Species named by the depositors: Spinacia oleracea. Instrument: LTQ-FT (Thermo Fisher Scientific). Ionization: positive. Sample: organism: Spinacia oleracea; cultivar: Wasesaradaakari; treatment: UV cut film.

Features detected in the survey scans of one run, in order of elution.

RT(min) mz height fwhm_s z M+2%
23.99 291.098 1.3e4 9 - -
24.02 1119.526 2.8e4 11 1 23
24.05 817.190 1.8e4 9 - -
24.05 691.048 1.7e4 19 - -
24.05 502.583 1.1e4 52 - -
24.05 950.446 9.5e3 11 2 -
24.08 789.759 1.4e4 21 - -
24.08 626.246 8.8e3 19 - -
24.08 368.564 8.2e3 20 - -
24.11 1123.682 2.6e4 91 - -
24.11 1140.659 1.4e4 38 - -
24.11 308.001 9.3e3 23 - -
24.14 551.353 1.4e4 15 - -
24.17 691.035 1.9e4 13 - -
24.17 614.256 1.9e4 15 - -
24.17 839.337 1.7e4 15 1 -
24.17 552.832 1.7e4 15 - -
24.17 425.259 1.4e4 11 - -
24.17 810.387 1.3e4 80 - -
24.17 855.402 1.3e4 11 1 -
24.17 394.881 1.3e4 13 - -
24.17 1382.019 1.2e4 12 - -
24.17 502.575 1.2e4 11 - -
24.17 460.694 1.2e4 7 - -
24.17 1105.629 1.1e4 8 - -
24.17 921.367 1.1e4 23 - -
24.17 249.206 9.5e3 32 - -
24.17 812.420 9.1e3 17 - -
24.17 368.557 8.5e3 21 - -
24.20 789.743 1.5e4 13 - -
24.23 873.413 2.3e4 8 1 -
24.23 691.024 1.6e4 15 - -
24.23 425.249 1.1e4 13 - -
24.23 368.552 8.1e3 10 - -
24.27 874.241 1.3e4 10 - -
24.27 266.233 8.3e3 17 - -
24.30 915.461 2.6e4 8 - -
24.30 544.234 2.2e4 8 - -
24.33 469.354 1.2e4 12 1 -
24.33 509.130 1.2e4 8 - -
24.33 394.899 1.1e4 17 - -
24.33 425.275 9.8e3 13 - -
24.33 460.713 9.2e3 13 - -
24.33 502.597 9.2e3 23 - -
24.33 541.277 8.2e3 15 - -
24.37 495.332 2.7e4 8 - -
24.37 236.184 2.2e4 19 - -
24.37 552.853 1.4e4 15 - -
24.37 477.322 1.3e4 8 - -
24.40 691.056 2.1e4 14 - -
24.40 614.274 2.0e4 14 - -
24.40 789.773 1.7e4 19 - -
24.40 541.282 1.6e4 13 - -
24.40 1382.071 1.3e4 17 - -
24.40 502.590 1.3e4 17 - -
24.40 921.400 1.2e4 15 - -
24.40 1105.668 1.1e4 28 - -
24.40 368.569 9.8e3 23 - -
24.40 249.206 8.8e3 11 - -
24.43 425.270 1.1e4 19 - -
24.43 460.708 1.1e4 13 - -
24.43 610.212 8.2e3 9 - -
24.46 788.278 2.4e4 9 1 -
24.49 475.044 8.9e3 13 - -
24.52 653.302 1.6e4 29 3 -
24.52 789.742 1.5e4 29 - -
24.52 1105.625 1.1e4 29 - -
24.55 366.176 1.7e4 7 - -
24.55 495.187 1.4e4 8 - -
24.55 704.241 1.4e4 7 - -
24.55 502.572 1.3e4 29 - -
24.55 425.260 1.2e4 17 - -
24.55 1105.643 1.2e4 9 - -
24.55 331.139 1.2e4 7 - -
24.55 921.368 1.2e4 21 - -
24.55 879.011 8.5e3 19 - -
24.58 394.885 1.3e4 9 - -
24.58 309.998 1.3e4 74 - -
24.61 678.140 2.5e4 18 1 -
24.61 339.072 2.1e4 15 - -
24.61 460.697 1.2e4 35 - -
24.61 1318.518 9.3e3 21 - -
24.64 614.239 2.0e4 8 - -
24.64 789.726 1.7e4 6 - -
24.64 552.817 1.7e4 14 - -
24.64 394.872 1.3e4 18 - -
24.64 502.561 1.2e4 12 - -
24.64 308.001 1.1e4 23 - -
24.64 425.245 1.1e4 10 - -
24.64 1069.119 1.1e4 19 1 -
24.64 460.684 1.0e4 19 - -
24.64 368.548 8.1e3 15 - -
24.68 688.182 2.6e4 21 - -
24.68 691.029 2.1e4 19 - -
24.68 614.251 2.0e4 29 - -
24.68 552.827 1.8e4 8 - -
24.68 1148.482 1.6e4 23 2 -
24.68 1285.411 1.5e4 18 1 28
24.68 394.881 1.4e4 34 - -
24.68 425.255 1.3e4 21 - -
24.68 1382.015 1.2e4 34 - -
24.68 719.105 1.0e4 19 - -
24.68 1317.514 8.6e3 16 2 -
24.71 1161.237 1.8e4 10 1 -
24.71 655.152 1.8e4 10 - -
24.71 766.325 1.1e4 19 - -
24.71 853.387 1.1e4 12 - -
24.71 356.098 1.0e4 21 - -
24.71 249.206 9.7e3 37 - -
24.71 1053.157 8.6e3 14 - -
24.75 715.092 1.6e4 16 - -
24.75 731.055 1.2e4 18 1 -
24.78 847.231 2.7e4 10 - -
24.78 236.184 1.9e4 8 - -
24.78 614.278 1.7e4 12 - -
24.78 653.971 1.1e4 12 - -
24.78 425.271 9.7e3 23 - -
24.78 266.233 9.4e3 30 - -
24.81 921.356 1.2e4 18 - -
24.81 394.877 1.0e4 21 - -
24.85 607.203 1.6e4 9 - -
24.85 812.545 8.4e3 23 - -
24.88 597.240 2.5e4 7 - -
24.88 541.282 1.5e4 8 - -
24.88 552.843 1.3e4 9 - -
24.88 308.001 1.2e4 15 - -
24.88 502.585 9.8e3 16 - -
24.88 451.164 8.8e3 9 - -
24.91 811.922 2.5e4 19 - -
24.91 1123.682 2.2e4 20 - -
24.91 789.762 1.5e4 17 - -
24.91 755.335 1.2e4 9 - -
24.94 552.832 1.8e4 14 - -
24.94 789.755 1.8e4 35 - -
24.94 425.259 1.2e4 19 - -
24.94 502.577 1.2e4 14 - -
24.94 1105.644 1.2e4 11 - -
24.94 612.209 9.1e3 12 - -
24.97 469.354 1.4e4 8 - -
24.97 1139.656 1.4e4 12 1 -
24.97 610.212 8.9e3 12 - -
24.99 236.184 2.2e4 25 - -
24.99 913.480 8.6e3 7 - -
25.02 350.117 2.3e4 6 - -
25.05 614.290 1.9e4 6 - -
25.05 1071.966 1.5e4 6 2 -
25.05 552.862 1.5e4 6 - -
25.05 825.393 9.1e3 8 - -
25.07 789.820 2.7e4 13 - -
25.07 347.076 1.8e4 10 - -
25.07 266.233 9.7e3 31 - -
25.07 502.609 9.5e3 11 - -
25.07 394.910 8.4e3 10 - -
25.10 921.415 2.0e4 17 - -
25.10 308.001 1.1e4 11 - -
25.13 368.572 2.5e4 8 - -
25.13 1062.239 1.8e4 13 1 -
25.13 539.601 9.7e3 5 - -
25.13 235.178 9.0e3 77 - -
25.13 269.788 8.1e3 26 - -
25.15 1045.116 1.4e4 10 - -
25.15 1133.394 9.4e3 13 - -
25.15 324.208 8.4e3 24 - -
25.15 523.075 8.3e3 8 - -
25.15 325.210 8.0e3 22 - -
25.18 368.566 1.6e4 8 - -
25.21 691.040 2.7e4 13 - -
25.21 614.260 2.4e4 10 - -
25.21 552.840 2.3e4 8 - -
25.21 1071.468 1.7e4 18 2 -
25.21 394.885 1.6e4 13 - -
25.21 460.698 1.5e4 14 - -
25.21 502.579 1.3e4 13 - -
25.21 368.559 1.0e4 10 - -
25.21 378.030 8.6e3 47 - -
25.24 236.184 2.5e4 33 - -
25.24 588.260 2.3e4 6 - -
25.24 1179.509 1.8e4 8 - -
25.24 502.586 1.7e4 9 - -
25.24 308.001 1.2e4 11 - -
25.24 679.298 1.0e4 6 - -
25.26 994.957 1.1e4 9 - -
25.26 567.136 1.0e4 6 - -
25.29 977.357 1.3e4 6 - -
25.29 552.824 8.9e3 24 - -
25.29 587.177 8.8e3 6 - -
25.31 691.071 1.9e4 19 - -
25.31 469.354 1.1e4 6 - -
25.34 552.853 1.8e4 18 - -
25.37 308.001 1.4e4 20 - -
25.39 381.036 1.3e4 31 - -
25.45 818.288 8.8e3 7 - -
25.45 382.030 8.7e3 23 - -
25.48 614.293 1.9e4 8 - -
25.48 1140.659 1.7e4 35 - -
25.48 552.871 1.7e4 10 - -
25.48 502.610 1.2e4 8 - -
25.48 551.854 1.1e4 18 - -
25.53 611.288 2.5e4 46 - -
25.53 359.734 8.5e3 25 - -
